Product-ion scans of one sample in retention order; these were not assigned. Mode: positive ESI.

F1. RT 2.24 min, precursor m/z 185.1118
strong at m/z 97.9691	110.0394	112.0531	116.9625	125.9871	127.0928	128.9817	141.9592	141.9818	142.0221	145.1118	145.9308	145.9567	151.0776	153.0527	155.0655	159.9712	161.9665	163.9502	169.0851	181.1289.
weak at m/z 167.0654.

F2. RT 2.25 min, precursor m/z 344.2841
strong at m/z 104.9942	105.0350	125.0575	133.0858	139.0503	153.0567	154.0760	185.0811	200.1332	221.1405	239.0713	255.0726	257.9150	289.9974	301.1070	327.2005	328.1960.
weak at m/z 199.0594	209.0606	327.0327	342.1613.

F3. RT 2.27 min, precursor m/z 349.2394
strong at m/z 123.8367	125.0775	139.0417	153.0625	154.0660	160.1329	168.9582	185.0821	216.9822	219.0770	219.1771	227.7547	231.0848	241.0966	257.0911	259.0665	272.1333	297.8564	303.1196	311.1289	347.2590.
weak at m/z 193.7668	253.0965	254.9263	268.7631	335.9110.

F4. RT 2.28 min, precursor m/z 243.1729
strong at m/z 79.8942	129.0629	132.1033	153.0896	158.9471	166.0920	167.1038	180.1367	195.0485	197.1286	197.1661	199.9189	206.9141	214.9967	220.9599	220.9983	223.0975	225.1295	241.1448.
weak at m/z 158.9671	169.0901	171.0336	198.0472	198.1368	200.7866	226.1510	241.1059.

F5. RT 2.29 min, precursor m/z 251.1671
strong at m/z 111.1156	114.9293	121.1195	132.0387	143.9921	155.0108	193.9912	205.0209	207.1059.

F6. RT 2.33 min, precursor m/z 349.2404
strong at m/z 123.0453	125.0574	139.0382	139.0417	185.0821	186.0894	200.8572	205.0579	206.0535	207.0916	209.0921	211.0704	218.1150	219.1801	225.0871	236.0841	253.0871	257.0496	259.8870	266.0950	272.1136	275.1053	289.1880	295.6764	296.8785	299.2453	302.0674	311.1324.
weak at m/z 295.7585	297.3621.

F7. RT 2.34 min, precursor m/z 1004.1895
strong at m/z 328.6753	346.2031	439.0982	441.1937	443.9983	456.0657	472.1521	498.1380	501.1445	580.0182	593.9543	640.1942	646.2749	712.0201	789.3569	813.7875	819.1374	853.0048	863.0643	864.0583	875.2006	916.0885	922.5798	943.9945	945.0184	945.8472	949.3261	1001.2877.
weak at m/z 272.8855	398.7044	598.0005	689.9742	850.8849	859.2107	922.7793	945.9818.

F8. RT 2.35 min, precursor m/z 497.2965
strong at m/z 153.0576	185.0786	197.1103	215.0055	221.0132	228.1182	233.0854	241.1368	266.2768	271.9135	273.0236	283.1463	284.1583	317.1273	319.1893	323.1079	333.1271	352.9476	357.3835	383.2202	413.2727	414.2765	416.8561	421.0060	441.1143	450.1447	453.9902	484.7338	495.1492.
weak at m/z 150.1496	281.2512.

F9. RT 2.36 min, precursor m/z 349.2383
strong at m/z 166.0613	167.0653	168.8652	185.0785	186.1248	196.0531	201.0942	212.0835	215.0260	216.1039	225.9986	234.8629	247.8882	275.1153	285.2731	291.2523	307.1793	308.1006	321.0299	341.2344.

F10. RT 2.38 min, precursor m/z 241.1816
strong at m/z 129.8282	132.1027	149.9889	169.0878	181.0433	182.0969	185.0055	195.1182	197.1285	211.2644	216.1129	239.0868	239.1234.

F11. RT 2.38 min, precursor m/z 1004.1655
strong at m/z 145.0711	156.9493	277.0992	365.1630	451.1462	505.1394	515.1565	524.0186	569.1685	597.4904	628.0148	643.5167	650.8309	684.9146	727.9249	766.6429	830.0798	864.9835	874.1835	918.2466	918.8256	919.9960	929.3741	943.4754	943.9913	944.9769	945.9399.
weak at m/z 261.8282	377.2612	459.1264	749.1586	805.8500	863.1295	931.9963	946.9438	958.9271.

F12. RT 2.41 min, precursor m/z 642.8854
strong at m/z 279.0969	279.1201	281.0682	289.1140	297.0436	313.0310	325.1575	385.0928	393.2018	395.4816	427.6876	467.2590	471.2627	488.1664	499.0941	522.1669	530.1034	544.2095	548.5581	548.6373	552.8819	556.9033	597.9286	598.3276	603.9817	607.7430.
weak at m/z 210.0199.

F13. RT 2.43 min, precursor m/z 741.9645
strong at m/z 229.0994	256.1004	281.0315	286.1075	297.1671	308.1085	327.9909	344.1373	362.2756	378.1819	385.1436	397.1493	417.0438	440.1712	491.0369	493.8982	516.8157	521.6896	543.1426	555.2659	555.4253	568.4904	607.9491	623.3321	636.1291	637.0528	652.6144	653.1126	658.7486	681.0102	682.9899	684.0979	690.4564	702.9135	713.3866	720.2853.

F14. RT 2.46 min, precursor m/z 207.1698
strong at m/z 100.9584	106.9339	119.0874	120.0818	121.0628	124.0141	128.9524	145.1023	165.0503	166.0897	190.1257.
weak at m/z 191.8912.

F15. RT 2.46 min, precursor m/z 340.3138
strong at m/z 99.0483	124.9998	130.0642	156.1453	182.9546	210.1699	219.1039	221.9522	260.8033	269.8966	273.9816	277.9612	279.1168	285.0013	292.0785	296.0500	311.0873	314.9066	322.2588	329.8565	338.1032	338.1361	338.3411.
weak at m/z 185.2249.

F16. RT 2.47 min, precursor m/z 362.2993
strong at m/z 119.0440	131.0850	135.0787	145.0711	161.1346	166.9729	169.0180	176.1165	211.0534	226.9090	232.0874	237.0269	242.8797	270.9796	276.0404	282.2033	301.0175	307.0157	314.1443	316.0303	319.1257	324.0533	325.0354	338.0446	340.7497	346.1073	346.2332	347.1297	358.4417	360.1124	360.3277.

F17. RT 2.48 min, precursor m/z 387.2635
strong at m/z 109.0636	113.0600	119.1265	123.0807	127.0525	129.1060	135.1157	161.0993	161.1346	177.1107	207.1413	210.1640	225.1462	235.1346	248.0043	367.1848	371.2348	381.0504.
weak at m/z 208.1375	221.1318	245.2203	256.0079	261.0112	319.0582	327.9259	385.1902.

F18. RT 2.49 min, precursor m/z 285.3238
strong at m/z 147.1201	149.1300	153.0208	166.9343	185.2005	191.0679	192.1889	213.1136	222.9760	229.7562	230.2239	240.0384	247.2469	249.1493	251.0435	252.0881	269.9488	279.0236	283.1107	283.1507	283.1768.
weak at m/z 195.9919.

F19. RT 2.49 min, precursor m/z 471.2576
strong at m/z 209.0722	213.1078	227.8661	243.0969	253.0367	263.0209	282.8622	307.1064	317.9290	357.0417	362.0671	363.7046	392.6573	413.2854	414.2770	423.1894	428.7744	438.9821	452.1823	457.1589	464.3297	468.2481	469.1698.

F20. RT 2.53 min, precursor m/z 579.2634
strong at m/z 123.0455	132.9711	157.1040	194.8572	198.1288	227.1190	244.1094	259.1054	279.0504	280.9614	297.0471	307.1449	311.0522	319.1330	351.1599	377.1069	393.2886	400.3715	409.0896	410.9872	413.2614	419.6809	426.1993	427.0994	441.1026	447.7804	459.1139	487.1821	488.1385	489.1780	534.8324	534.9981	536.3381	561.1796	577.1525	577.2050.

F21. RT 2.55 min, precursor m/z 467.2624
strong at m/z 114.1118	119.0896	151.0338	158.9298	191.1340	201.1622	226.0797	234.1593	246.1935	272.0419	283.1535	325.2723	327.1266	328.1819	334.1526	342.1360	351.7344	357.1397	359.0260	370.2070	380.9651	383.0340	384.2148	386.2260	406.1210	424.1439	425.3453	425.6819	428.0333	429.2155	430.7297	432.1307	433.9401	462.8571	465.2264	465.3637.

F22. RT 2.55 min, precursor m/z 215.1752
strong at m/z 101.0624	108.0479	125.9828	126.9673	127.8837	129.0632	154.1206	174.9935	184.9434.

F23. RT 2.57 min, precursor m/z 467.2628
strong at m/z 94.0421	107.0555	140.0636	208.0554	234.2054	234.9733	250.2565	257.0824	289.1212	295.1473	299.0226	336.1748	341.2427	351.1306	379.0767	423.9191	426.2246	429.4512	433.2198	440.0550	452.1917	464.3992	464.6865.
weak at m/z 271.1537	284.2582.

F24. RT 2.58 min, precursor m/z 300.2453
strong at m/z 99.0445	123.1362	149.0635	155.0287	167.1687	187.0548	188.0958	203.0718	203.1115	206.0085	206.0970	219.0247	219.1277	220.9931	223.0952	226.1578	240.0173	240.2393	242.1459	245.1273	246.9562	249.2660	257.2525	258.2545	260.9924	263.1247	266.0861	275.2562	278.9644	285.2873	298.1356	298.2696.
weak at m/z 210.2366	243.2711	292.1979.

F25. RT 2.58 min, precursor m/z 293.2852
strong at m/z 76.0923	87.1127	94.0807	115.9922	140.1083	147.0770	157.0867	159.0078	160.1332	161.0516	161.1400	170.9223	173.0567	195.9143	196.9433	197.0606	211.0711	232.9221	233.1257	234.0744	266.0731	273.2165	274.1006	275.1458	277.2158	291.1174	291.1819.
weak at m/z 202.2363.

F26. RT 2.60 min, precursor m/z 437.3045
strong at m/z 115.0386	117.1028	131.0056	166.1311	195.0132	206.0943	240.9988	249.9924	251.0758	269.1068	291.1346	344.1049	351.1347	352.2135	360.0719	362.9622	395.1463	399.0875	401.1651	415.2020	417.2154	420.2120	421.1873	435.3681.

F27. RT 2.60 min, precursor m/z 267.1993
strong at m/z 123.1186	123.1562	131.0033	141.0946	154.0790	195.0160	202.9416	203.9604	205.0160	207.1125	224.0296	234.0594	243.0386	247.1159	249.1186	250.1025	265.1157	265.1557.
weak at m/z 245.2677.

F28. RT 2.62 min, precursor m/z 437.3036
strong at m/z 136.0916	165.0788	166.0286	204.1367	208.1102	215.0706	217.0418	218.9719	225.0702	229.9771	275.9818	293.1684	303.0863	311.1583	323.0700	328.9437	329.0737	342.0411	352.1795	384.3679	388.7257	391.9728	395.9259	395.9695	400.1655	400.9500	426.0648	428.4585	435.2478	435.2852.

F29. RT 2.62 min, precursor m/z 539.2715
strong at m/z 125.0980	140.0732	167.0711	181.0894	200.1762	211.9684	231.1221	235.0895	278.9879	297.1610	316.7249	321.2023	337.1207	343.1017	347.1493	359.1513	361.1526	367.0640	373.1924	387.1028	407.7155	423.2275	441.9984	448.0889	450.2184	451.9933	480.9879	482.0805	498.5024	509.8251.

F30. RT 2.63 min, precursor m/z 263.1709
strong at m/z 144.0620	149.0114	154.0568	163.0451	167.1329	177.0954	195.0633	203.0721	220.9993	225.1090	227.1046	236.1462	244.1722	245.1187	261.1334	261.2017.
weak at m/z 153.1419	247.0909	247.1973.

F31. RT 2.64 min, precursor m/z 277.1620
strong at m/z 108.0564	120.0823	158.1011	166.0869	231.1139	232.1124	238.9400.
weak at m/z 120.8377	149.0576	158.9528	167.0880	171.1281	171.1463	173.9848	175.0204	186.0089	188.0633	189.0442	190.9970	196.1347	202.0668	204.1311	204.9933	205.0874	215.1611	220.1926	220.9964	227.0297	235.1323	237.1145	246.9221	257.2390	258.1621	259.1093	263.0153	275.1234.

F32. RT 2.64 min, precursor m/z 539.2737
strong at m/z 119.0509	175.0362	193.0925	207.0983	218.9867	223.1312	225.8919	254.1561	277.9985	281.1357	288.0164	302.2037	309.1296	320.9161	343.1092	347.0715	347.2865	350.2518	357.1520	375.1438	389.7150	395.9023	402.1183	403.0045	448.1944	454.3145	475.0771	489.4919	498.5223	498.9799	503.1086	507.3259	507.5186	508.0028	510.0089	521.1822.

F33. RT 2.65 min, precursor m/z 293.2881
strong at m/z 106.1436	142.1270	160.1341	161.1349	165.9697	193.1119	195.1245	205.0133	219.0220	224.0654	233.1229	257.1146	266.1644	273.2136	274.2207	276.2000	277.1598	281.0856.
weak at m/z 140.1132	157.8660	177.9411	200.8553	217.8869	226.9877	235.0530	235.0896	244.1038	247.1379	281.0523.

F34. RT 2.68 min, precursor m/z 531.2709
strong at m/z 141.0711	219.0632	221.0970	249.1219	270.1165	271.1049	297.1023	327.2103	328.1288	349.3810	353.9292	359.1062	359.2532	370.0014	383.0078	402.9926	418.1875	423.9074	452.8695	463.0887	463.1829	473.1318	478.0263	481.1880	482.9241	487.7678	493.0906	497.4655	505.2441	508.0835	513.1191	513.1552	523.2965	526.3733	528.1731	529.1708.

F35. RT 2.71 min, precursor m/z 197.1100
strong at m/z 137.0686	151.0980	153.0166	153.0511	154.9685	158.0062	158.9781	162.0484	164.2136	171.9361	171.9596	171.9909	173.8144	177.0003	185.0443	190.0332	195.0386	195.0914	195.1121	197.1114.

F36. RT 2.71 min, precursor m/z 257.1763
strong at m/z 125.0915	130.0851	131.0947	139.1095	151.0931	152.8493	166.9762	175.1206	177.1142	185.9901	197.0791	203.7932	212.0672	219.9715	235.0746	236.1649.
weak at m/z 213.7686.

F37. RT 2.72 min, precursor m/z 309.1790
strong at m/z 91.0583	154.0150	161.1177	191.1430	205.0620	213.0419	232.1066	233.0655	247.9960	251.1266	252.1303	254.8896	264.0815	274.1342	307.1496.
weak at m/z 182.1837.

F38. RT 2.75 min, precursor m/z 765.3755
strong at m/z 128.0846	159.0836	178.0530	205.0907	213.0857	218.0988	233.0566	239.0051	249.1123	268.1292	271.0891	288.0778	385.2079	387.1786	397.1353	399.0846	434.0707	441.0337	444.1354	451.1023	460.0887	467.2437	485.3637	499.1810	500.2040	521.2014	523.1702	577.6382	592.6207	614.6720	629.2006	633.1597	656.6953	704.3314	710.8361	762.3561.

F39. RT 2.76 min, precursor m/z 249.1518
strong at m/z 86.9646	90.9028	100.0573	110.0764	113.0818	129.0707	141.0700	143.0873	144.0614	145.0671	146.0369	151.1177	159.0761	161.0605	170.0759	173.0783	177.1223	189.0946	191.0909	204.0349	204.0779	204.9995	205.0793	206.0892	215.1266	216.0702	217.0892	219.0608	219.0986	220.0780	225.1424	231.1073	232.1295	240.0768	247.1072	249.1493.

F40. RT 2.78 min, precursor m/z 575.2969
strong at m/z 123.0439	125.0605	136.0733	152.0486	167.0782	177.1144	184.2361	212.0646	221.1360	268.9933	271.0990	287.0689	293.1044	295.1552	298.9721	305.0994	327.1499	339.0678	341.0161	363.1376	371.1168	384.1348	405.2254	417.1576	418.1466	425.9674	452.1129	462.1354	465.0271	479.2811	510.3386	514.0807	529.1674	553.4462	572.3233	573.2043.

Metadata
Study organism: Homo sapiens
Acquired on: maXis
Study: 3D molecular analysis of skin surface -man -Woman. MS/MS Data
